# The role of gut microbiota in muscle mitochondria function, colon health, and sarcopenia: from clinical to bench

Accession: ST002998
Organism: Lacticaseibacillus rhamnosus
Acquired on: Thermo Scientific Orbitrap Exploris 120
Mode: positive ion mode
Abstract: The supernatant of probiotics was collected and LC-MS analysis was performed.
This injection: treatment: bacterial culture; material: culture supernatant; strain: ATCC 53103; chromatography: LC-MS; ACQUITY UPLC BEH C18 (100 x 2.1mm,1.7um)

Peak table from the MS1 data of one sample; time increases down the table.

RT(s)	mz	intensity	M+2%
189	156.0	1.1e6	-
189	672.2	4.8e5	-
190	228.2	1.9e6	-
190	346.1	1.5e6	-
190	414.2	1.2e6	-
190	452.2	8.7e5	-
190	145.1	7.4e5	-
190	275.2	6.6e5	-
190	181.1	6.5e5	-
190	370.1	5.7e5	-
190	547.2	4.9e5	-
190	315.1	2.0e6	-
190	332.1	1.6e6	-
190	471.3	1.0e6	-
190	658.2	7.5e5	18
190	338.1	6.0e5	-
190	259.1	5.6e5	-
190	634.3	5.2e5	11
191	508.2	2.8e6	10
191	198.1	2.4e6	-
191	620.3	2.2e6	11
191	183.1	9.4e5	-
191	351.2	9.3e5	8
191	810.4	8.4e5	-
191	213.1	7.9e5	-
191	582.3	6.4e5	-
191	546.2	5.2e5	-
192	276.1	6.2e6	-
192	245.2	3.6e6	-
192	230.1	3.4e6	-
192	674.4	2.8e6	8
192	464.2	2.7e6	25
192	184.1	2.4e6	-
192	200.1	2.1e6	-
192	712.3	2.1e6	15
192	173.1	1.9e6	-
192	603.3	1.8e6	7
192	601.2	1.7e6	-
192	468.2	1.6e6	-
192	502.2	1.4e6	-
